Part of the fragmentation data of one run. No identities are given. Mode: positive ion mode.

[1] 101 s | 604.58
top [> 70 %]:
568.208 / 585.901 / 587.123
high [30–70 %]:
303.070 / 330.171 / 554.440
mid [10–30 %]:
363.363 / 458.163 / 479.819 / 544.102 / 558.285 / 560.411 / 567.211 / 577.320 / 577.865 / 593.107 / 594.536 / 595.844

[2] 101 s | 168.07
top [> 70 %]:
125.963
high [30–70 %]:
150.089
mid [10–30 %]:
140.087
low [≤ 10 %]:
98.044 / 123.990 / 127.039 / 138.017

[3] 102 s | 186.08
top [> 70 %]:
168.021
mid [10–30 %]:
125.936 / 128.112 / 140.050 / 142.032 / 143.983
low [≤ 10 %]:
126.908 / 138.030

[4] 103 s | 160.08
top [> 70 %]:
141.955
mid [10–30 %]:
83.908 / 87.986 / 99.853 / 101.055 / 114.087 / 118.143 / 128.007 / 131.962 / 139.960
low [≤ 10 %]:
59.888 / 71.101 / 104.046 / 106.007 / 143.147

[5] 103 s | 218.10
top [> 70 %]:
167.951 / 199.935
high [30–70 %]:
185.970
mid [10–30 %]:
125.913 / 138.062 / 172.014 / 173.052 / 176.958
low [≤ 10 %]:
139.954 / 144.009 / 159.070 / 174.117 / 176.143 / 181.922 / 208.964 / 210.118

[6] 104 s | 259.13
top [> 70 %]:
241.089
high [30–70 %]:
200.105
mid [10–30 %]:
182.143 / 196.999 / 199.051 / 213.228 / 215.198 / 217.012 / 217.788 / 223.049 / 226.175 / 240.022 / 242.126 / 244.202
low [≤ 10 %]:
170.026 / 213.961 / 227.202 / 231.227

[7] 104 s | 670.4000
top [> 70 %]:
652.092
high [30–70 %]:
653.193
mid [10–30 %]:
453.073 / 467.398 / 481.886 / 495.220 / 509.293 / 541.691 / 549.946 / 571.869 / 588.961 / 598.331 / 621.513 / 627.107 / 633.914 / 643.957 / 647.662 / 661.310

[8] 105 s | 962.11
top [> 70 %]:
822.057
high [30–70 %]:
597.950 / 698.969 / 943.896
mid [10–30 %]:
752.267 / 785.144 / 809.113 / 829.251 / 864.088 / 943.325
low [≤ 10 %]:
647.131 / 747.024 / 804.365 / 880.698

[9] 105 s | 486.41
top [> 70 %]:
468.025
mid [10–30 %]:
406.286 / 437.003 / 443.312 / 450.880 / 463.928 / 469.004 / 477.053
low [≤ 10 %]:
247.181 / 305.986 / 340.221 / 420.902 / 426.139 / 442.273 / 444.092 / 445.074 / 448.418 / 469.977

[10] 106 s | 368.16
top [> 70 %]:
350.038
high [30–70 %]:
332.092
mid [10–30 %]:
204.023 / 351.064
low [≤ 10 %]:
296.061 / 349.187 / 359.310

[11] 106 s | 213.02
top [> 70 %]:
195.124
high [30–70 %]:
194.054
mid [10–30 %]:
116.158 / 153.146 / 167.047 / 177.088 / 182.182 / 185.131 / 196.118
low [≤ 10 %]:
69.929 / 87.954 / 95.014 / 135.056 / 154.161 / 157.111 / 169.050 / 181.065 / 183.127

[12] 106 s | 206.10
top [> 70 %]:
187.937
mid [10–30 %]:
169.981
low [≤ 10 %]:
112.855 / 147.947 / 159.967 / 164.123 / 178.028 / 188.944 / 197.068

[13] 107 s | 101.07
top [> 70 %]:
59.950 / 82.906
high [30–70 %]:
58.982 / 74.080

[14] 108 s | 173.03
top [> 70 %]:
131.939
mid [10–30 %]:
154.996
low [≤ 10 %]:
149.874

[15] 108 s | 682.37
top [> 70 %]:
664.163
high [30–70 %]:
650.205 / 665.120
mid [10–30 %]:
478.467 / 551.050 / 560.955 / 573.901 / 637.128 / 638.296 / 640.714 / 646.959 / 656.991
low [≤ 10 %]:
481.386 / 566.107 / 570.433 / 581.057 / 600.513 / 666.780

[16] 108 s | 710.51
top [> 70 %]:
692.227
high [30–70 %]:
692.982
mid [10–30 %]:
453.404 / 546.242 / 574.060 / 609.404 / 620.693 / 630.084 / 638.215 / 649.821 / 666.301 / 670.798 / 674.224 / 674.925 / 682.361 / 700.655
low [≤ 10 %]:
462.155 / 579.893

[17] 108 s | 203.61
top [> 70 %]:
186.078
high [30–70 %]:
125.947 / 168.001 / 184.993
mid [10–30 %]:
143.947 / 157.184 / 158.097 / 160.938 / 162.016 / 175.999 / 187.095
low [≤ 10 %]:
128.015 / 129.106 / 138.079 / 146.095 / 159.124 / 171.065 / 182.906

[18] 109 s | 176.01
top [> 70 %]:
157.875
high [30–70 %]:
148.078
mid [10–30 %]:
129.977 / 131.055 / 131.946 / 133.920 / 134.900 / 140.045 / 143.888 / 159.043
low [≤ 10 %]:
74.075 / 94.931 / 96.084 / 101.095 / 114.931 / 116.103 / 128.053 / 148.996

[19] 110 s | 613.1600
top [> 70 %]:
484.063
high [30–70 %]:
355.059 / 595.311
mid [10–30 %]:
603.519
low [≤ 10 %]:
387.225 / 393.678 / 416.724 / 510.404 / 518.882 / 533.207 / 567.890 / 572.974 / 578.140 / 583.023 / 591.735 / 594.148 / 594.714 / 604.319

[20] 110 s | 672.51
top [> 70 %]:
654.141
high [30–70 %]:
655.294
mid [10–30 %]:
392.480 / 424.262 / 481.982 / 556.509 / 569.674 / 583.175 / 614.095 / 637.038 / 638.074 / 646.038 / 653.491 / 654.711 / 662.395
low [≤ 10 %]:
499.018 / 610.318 / 631.865

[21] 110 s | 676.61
top [> 70 %]:
573.918 / 582.538 / 658.383
high [30–70 %]:
468.976 / 500.428 / 517.977 / 542.895 / 549.315 / 576.972 / 600.282 / 636.073 / 654.846 / 657.598 / 659.256
mid [10–30 %]:
513.202 / 586.335 / 598.654 / 659.982

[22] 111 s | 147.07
top [> 70 %]:
128.911
high [30–70 %]:
86.921
mid [10–30 %]:
105.848 / 114.941
low [≤ 10 %]:
89.036 / 97.069 / 98.906 / 101.001 / 118.998 / 129.962 / 137.997

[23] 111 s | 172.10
top [> 70 %]:
112.976 / 153.987
high [30–70 %]:
130.017
mid [10–30 %]:
89.026 / 111.958 / 126.025 / 130.932 / 144.093
low [≤ 10 %]:
72.092 / 84.955 / 90.018 / 95.994 / 115.988 / 140.094

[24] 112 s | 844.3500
top [> 70 %]:
633.875 / 826.246
high [30–70 %]:
713.012 / 755.187 / 757.160 / 764.374 / 808.263
mid [10–30 %]:
392.115 / 488.284 / 524.208 / 610.051 / 627.290 / 648.198 / 649.455 / 667.588 / 684.101 / 800.284 / 812.657

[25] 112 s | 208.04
top [> 70 %]:
190.061
mid [10–30 %]:
161.981 / 164.102 / 166.144 / 180.078 / 191.057
low [≤ 10 %]:
110.050 / 126.092 / 147.107 / 148.179 / 149.066 / 163.156 / 165.189 / 166.997

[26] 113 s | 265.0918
top [> 70 %]:
247.063
mid [10–30 %]:
219.109 / 229.190 / 237.071 / 248.208
low [≤ 10 %]:
126.927 / 152.150 / 186.099 / 192.997 / 205.068 / 206.000 / 206.909 / 220.223 / 222.936 / 223.894 / 232.906

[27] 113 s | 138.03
top [> 70 %]:
95.881 / 119.884
high [30–70 %]:
109.998 / 111.068
mid [10–30 %]:
96.922 / 120.871
low [≤ 10 %]:
69.036 / 82.064 / 126.087

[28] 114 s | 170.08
top [> 70 %]:
151.934
high [30–70 %]:
127.950
mid [10–30 %]:
109.905 / 110.977 / 123.869 / 142.001
low [≤ 10 %]:
59.943 / 125.970 / 153.074

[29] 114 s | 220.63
top [> 70 %]:
202.057 / 203.005
mid [10–30 %]:
159.951 / 161.053 / 173.987 / 174.975 / 177.117 / 178.001 / 179.059 / 191.863 / 193.068 / 205.127
low [≤ 10 %]:
112.924 / 138.988 / 161.929 / 165.049 / 184.063 / 211.189

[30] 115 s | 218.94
top [> 70 %]:
177.828 / 200.987
high [30–70 %]:
177.026 / 200.009
mid [10–30 %]:
129.998 / 134.951 / 159.135 / 172.987 / 191.186 / 201.869
low [≤ 10 %]:
143.973 / 149.155 / 167.908 / 172.074 / 175.090 / 186.187 / 187.067 / 203.207

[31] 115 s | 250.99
top [> 70 %]:
209.867 / 232.984
high [30–70 %]:
232.155
mid [10–30 %]:
191.046 / 205.124 / 209.094 / 215.045 / 234.124
low [≤ 10 %]:
116.962 / 151.128 / 176.038 / 188.044 / 192.206 / 204.066 / 206.016 / 207.087 / 219.120 / 223.046

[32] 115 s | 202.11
top [> 70 %]:
184.016
high [30–70 %]:
126.039
mid [10–30 %]:
140.037 / 142.030 / 156.082 / 157.900 / 159.902 / 169.969 / 173.973
low [≤ 10 %]:
101.950 / 114.138 / 125.156 / 129.961 / 143.016 / 161.083 / 184.951

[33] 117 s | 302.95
top [> 70 %]:
261.800
high [30–70 %]:
283.979 / 285.016
mid [10–30 %]:
257.112
low [≤ 10 %]:
240.060 / 243.061 / 245.219 / 257.972 / 267.245 / 286.137 / 293.962

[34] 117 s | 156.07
top [> 70 %]:
113.982 / 138.051
high [30–70 %]:
109.983
mid [10–30 %]:
57.946 / 96.064 / 111.085 / 128.102
low [≤ 10 %]:
85.968 / 96.929 / 100.121 / 115.027 / 124.045 / 138.939

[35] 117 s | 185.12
top [> 70 %]:
167.034
mid [10–30 %]:
138.999
low [≤ 10 %]:
70.904 / 97.017 / 121.033 / 124.938 / 142.959 / 143.918 / 153.039 / 157.067

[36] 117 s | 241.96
top [> 70 %]:
224.087
high [30–70 %]:
223.031
mid [10–30 %]:
148.048 / 181.134 / 182.119 / 198.070 / 200.948
low [≤ 10 %]:
154.160 / 167.197 / 168.138 / 196.226 / 197.135 / 200.095 / 205.170 / 206.084 / 213.085 / 213.882 / 225.112

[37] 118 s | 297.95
top [> 70 %]:
279.142 / 280.031
high [30–70 %]:
238.064 / 256.833
mid [10–30 %]:
236.105 / 251.133 / 252.197 / 253.085 / 254.204 / 255.182 / 256.090 / 262.128 / 269.269
low [≤ 10 %]:
181.881 / 206.182 / 261.142 / 280.738 / 281.290

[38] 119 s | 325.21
top [> 70 %]:
269.152
high [30–70 %]:
307.090
mid [10–30 %]:
268.189 / 279.048 / 308.054
low [≤ 10 %]:
212.941 / 237.054 / 281.141 / 288.938

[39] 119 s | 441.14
top [> 70 %]:
423.106
high [30–70 %]:
422.049 / 424.090
mid [10–30 %]:
380.236 / 396.187 / 397.280 / 404.988 / 432.453
low [≤ 10 %]:
204.099 / 268.184 / 278.923 / 294.689 / 330.286 / 381.194 / 404.349 / 406.434 / 414.400 / 431.241

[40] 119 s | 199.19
top [> 70 %]:
181.035
high [30–70 %]:
138.983 / 157.959
mid [10–30 %]:
153.023 / 162.997
low [≤ 10 %]:
80.899 / 97.026 / 97.984 / 108.051 / 112.094 / 121.070 / 122.958 / 140.009 / 155.162 / 157.079 / 167.010 / 171.210 / 181.913

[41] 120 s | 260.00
top [> 70 %]:
218.842 / 242.083
high [30–70 %]:
241.096
mid [10–30 %]:
141.956 / 156.131 / 200.006 / 213.138 / 214.147 / 215.225 / 218.109
low [≤ 10 %]:
128.048 / 128.942 / 165.046 / 196.997 / 216.142 / 223.274 / 223.966 / 243.041

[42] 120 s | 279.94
top [> 70 %]:
262.090
high [30–70 %]:
261.104
mid [10–30 %]:
233.064 / 234.173 / 235.054 / 236.152 / 244.112 / 262.940
low [≤ 10 %]:
149.093 / 166.928 / 200.069 / 208.264 / 217.150 / 218.982 / 220.131 / 222.990 / 238.968 / 249.249

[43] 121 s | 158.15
top [> 70 %]:
101.919 / 139.913
mid [10–30 %]:
88.075 / 97.912 / 112.026 / 113.989 / 115.997 / 130.070 / 140.931
low [≤ 10 %]:
98.973 / 100.021 / 115.019 / 149.182

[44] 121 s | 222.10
top [> 70 %]:
204.079
high [30–70 %]:
147.957
mid [10–30 %]:
176.031 / 177.995 / 180.029 / 194.014 / 204.938 / 206.991
low [≤ 10 %]:
88.008 / 98.129 / 116.065 / 130.068 / 144.138 / 159.939 / 161.960 / 177.058 / 186.014 / 203.202

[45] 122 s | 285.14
top [> 70 %]:
270.084
high [30–70 %]:
239.106 / 252.111 / 267.069
mid [10–30 %]:
197.107 / 226.056 / 241.063 / 266.230
low [≤ 10 %]:
128.114 / 154.014 / 223.151 / 225.282 / 249.243 / 268.259

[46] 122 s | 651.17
top [> 70 %]:
633.088
high [30–70 %]:
631.961 / 633.676
mid [10–30 %]:
475.093 / 504.084 / 535.087 / 536.802 / 542.243 / 546.757 / 550.017 / 553.150 / 561.767 / 601.226 / 603.140 / 604.103 / 607.205 / 641.294 / 641.949

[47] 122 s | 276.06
top [> 70 %]:
258.052
high [30–70 %]:
195.966
mid [10–30 %]:
219.234 / 230.273 / 232.150 / 234.806 / 240.083 / 248.126 / 257.147 / 267.130
low [≤ 10 %]:
201.092 / 203.006 / 207.192 / 215.154 / 217.276 / 229.127 / 253.772 / 259.145

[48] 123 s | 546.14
top [> 70 %]:
527.966
high [30–70 %]:
527.110
mid [10–30 %]:
385.961 / 434.125 / 501.262 / 502.140 / 510.183 / 529.181 / 536.847
low [≤ 10 %]:
357.980 / 368.078 / 426.306 / 447.163 / 500.099 / 511.321 / 512.271 / 517.198 / 534.037

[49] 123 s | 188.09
top [> 70 %]:
170.100
high [30–70 %]:
128.031
mid [10–30 %]:
83.960 / 111.092 / 125.976 / 128.881 / 142.008 / 146.071 / 155.976
low [≤ 10 %]:
86.921 / 113.993 / 140.164 / 144.087 / 146.975 / 151.995 / 160.014 / 179.132

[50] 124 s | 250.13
top [> 70 %]:
232.035
mid [10–30 %]:
189.987 / 204.061 / 206.119 / 207.800 / 209.008 / 232.934
low [≤ 10 %]:
183.061 / 187.998 / 202.818 / 214.053 / 222.099 / 227.050 / 242.085

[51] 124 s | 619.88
top [> 70 %]:
601.054 / 601.994 / 610.926
high [30–70 %]:
507.018 / 507.768 / 575.439
mid [10–30 %]:
398.103 / 429.324 / 491.845 / 540.097 / 548.012 / 557.136 / 558.873 / 576.144 / 579.952 / 588.897 / 597.658 / 610.005

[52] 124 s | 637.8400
top [> 70 %]:
619.072 / 619.795 / 620.350
high [30–70 %]:
581.874 / 593.281 / 617.014
mid [10–30 %]:
401.006 / 451.896 / 469.922 / 503.370 / 525.227 / 526.535 / 530.064 / 551.152 / 572.297 / 594.298 / 602.373 / 628.153

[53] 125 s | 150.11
top [> 70 %]:
131.986
mid [10–30 %]:
113.914
low [≤ 10 %]:
87.882

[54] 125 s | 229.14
top [> 70 %]:
211.030
mid [10–30 %]:
128.992 / 146.963 / 169.102 / 170.179 / 183.088 / 193.046
low [≤ 10 %]:
124.077 / 142.032 / 165.213 / 187.141 / 197.092 / 201.179 / 212.161

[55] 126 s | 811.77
top [> 70 %]:
793.223
high [30–70 %]:
486.220 / 750.787 / 763.426 / 794.190
mid [10–30 %]:
521.028 / 545.197 / 565.124 / 571.360 / 578.421 / 621.422 / 649.659 / 650.429 / 666.032 / 699.005 / 733.394 / 773.362 / 774.615

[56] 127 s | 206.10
top [> 70 %]:
188.028
high [30–70 %]:
159.996
mid [10–30 %]:
178.127 / 189.123
low [≤ 10 %]:
146.118 / 150.055 / 161.123 / 162.068 / 165.166 / 167.077 / 169.875 / 186.210

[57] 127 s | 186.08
top [> 70 %]:
167.997
mid [10–30 %]:
125.998 / 127.080 / 138.056 / 140.016 / 143.979 / 177.154
low [≤ 10 %]:
98.072 / 128.111 / 141.905 / 150.116 / 153.904 / 158.021

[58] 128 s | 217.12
top [> 70 %]:
175.994 / 199.044
mid [10–30 %]:
154.944 / 161.040 / 171.110 / 173.022 / 175.026 / 186.805 / 189.069 / 190.006 / 200.072
low [≤ 10 %]:
116.058 / 117.026 / 144.981 / 154.122 / 157.031 / 180.927 / 207.934

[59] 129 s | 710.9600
top [> 70 %]:
693.041
high [30–70 %]:
675.213 / 692.195
mid [10–30 %]:
422.210 / 477.153 / 480.463 / 493.165 / 517.160 / 588.512 / 598.038 / 599.214 / 601.276 / 620.586 / 622.364 / 650.389 / 665.321 / 670.150 / 691.639

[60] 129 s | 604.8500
top [> 70 %]:
586.232 / 587.038
high [30–70 %]:
595.690
mid [10–30 %]:
301.953 / 415.219 / 506.243 / 524.964 / 539.683 / 542.161 / 543.270 / 559.910 / 560.790 / 564.199 / 567.981 / 569.065 / 573.242
low [≤ 10 %]:
551.084 / 595.161

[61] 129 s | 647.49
top [> 70 %]:
629.255
high [30–70 %]:
630.225
mid [10–30 %]:
246.043 / 535.079 / 550.243 / 581.188 / 582.970 / 596.556 / 600.944 / 610.429 / 611.408 / 612.208 / 638.527
low [≤ 10 %]:
323.352 / 484.971 / 564.485 / 602.367 / 603.390

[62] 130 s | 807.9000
top [> 70 %]:
687.141 / 763.549
high [30–70 %]:
476.406 / 506.983 / 632.983 / 661.043 / 675.133 / 677.269 / 705.776 / 745.232 / 753.380 / 772.325 / 786.081 / 789.103 / 789.955 / 798.731
mid [10–30 %]:
400.387 / 714.254

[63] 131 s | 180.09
top [> 70 %]:
162.034
high [30–70 %]:
123.961 / 137.086
mid [10–30 %]:
95.969 / 119.995 / 138.106 / 152.024 / 163.033 / 171.216
low [≤ 10 %]:
79.990 / 109.946 / 125.033 / 134.000 / 139.001

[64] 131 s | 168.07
top [> 70 %]:
125.975
high [30–70 %]:
149.990
mid [10–30 %]:
124.013 / 140.049
low [≤ 10 %]:
98.027 / 107.034 / 112.117 / 122.092 / 124.976 / 127.006 / 137.940 / 150.971

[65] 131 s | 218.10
top [> 70 %]:
199.997
high [30–70 %]:
167.852 / 185.989 / 208.782
mid [10–30 %]:
129.965 / 158.839 / 172.144 / 175.921 / 176.895 / 182.063 / 190.095 / 194.920 / 201.952 / 203.186
low [≤ 10 %]:
125.931 / 155.970 / 175.097 / 200.971

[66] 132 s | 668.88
top [> 70 %]:
650.161
high [30–70 %]:
651.184
mid [10–30 %]:
557.125 / 624.140 / 625.057 / 652.129 / 658.952
low [≤ 10 %]:
288.254 / 463.961 / 521.865 / 538.110 / 570.271 / 570.983 / 578.153 / 589.316 / 608.356 / 612.750 / 656.390

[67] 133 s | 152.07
top [> 70 %]:
109.922 / 133.897
high [30–70 %]:
110.884 / 124.089 / 135.024
mid [10–30 %]:
82.899 / 125.059 / 131.118 / 143.082
low [≤ 10 %]:
83.964 / 96.069 / 107.976 / 131.964

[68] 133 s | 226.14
top [> 70 %]:
207.981
high [30–70 %]:
166.050
mid [10–30 %]:
148.103 / 180.125 / 190.050 / 209.086
low [≤ 10 %]:
126.995 / 162.022 / 164.191 / 167.045 / 182.126 / 183.170 / 184.800 / 190.821 / 195.882 / 198.043 / 216.936 / 217.779

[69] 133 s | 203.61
top [> 70 %]:
184.995 / 186.025
high [30–70 %]:
125.997 / 194.884
mid [10–30 %]:
85.880 / 128.036 / 144.026 / 156.985 / 157.937 / 159.140 / 159.955 / 161.108 / 162.063 / 168.004 / 174.062 / 175.089 / 176.175 / 194.065

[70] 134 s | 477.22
top [> 70 %]:
459.162
mid [10–30 %]:
339.110 / 393.185 / 458.224 / 460.215
low [≤ 10 %]:
287.068 / 295.078 / 313.112 / 357.176 / 411.180 / 432.087 / 433.227 / 441.164

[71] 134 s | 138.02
top [> 70 %]:
95.949 / 110.030
mid [10–30 %]:
81.933 / 114.934 / 120.121 / 120.946
low [≤ 10 %]:
69.004 / 94.993 / 96.951 / 111.007

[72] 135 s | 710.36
top [> 70 %]:
692.177
high [30–70 %]:
666.381 / 693.173
mid [10–30 %]:
449.141 / 598.169 / 630.105 / 648.156 / 674.272 / 698.388 / 700.996
low [≤ 10 %]:
490.388 / 536.294 / 581.810 / 623.589 / 637.523 / 664.371 / 672.252 / 697.882

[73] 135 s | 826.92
top [> 70 %]:
808.193
high [30–70 %]:
790.292 / 809.264
mid [10–30 %]:
438.183 / 528.360 / 538.445 / 539.491 / 606.391 / 613.180 / 621.308 / 703.955 / 746.295 / 781.259 / 782.459 / 783.249 / 789.470 / 798.396 / 815.370

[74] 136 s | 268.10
top [> 70 %]:
135.967
high [30–70 %]:
250.082
mid [10–30 %]:
208.055 / 222.076
low [≤ 10 %]:
224.119 / 232.088 / 251.054

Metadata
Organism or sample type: Ircinia campana
Acquired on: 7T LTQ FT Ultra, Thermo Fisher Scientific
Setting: near-shore hard bottom reef
Treatment: inhalant reef water
Material: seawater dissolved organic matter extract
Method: reverse phase LC, positive ESI, FT-ICR
Title: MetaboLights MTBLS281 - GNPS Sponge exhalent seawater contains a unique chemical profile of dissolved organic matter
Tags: Coral reef sea water
Repository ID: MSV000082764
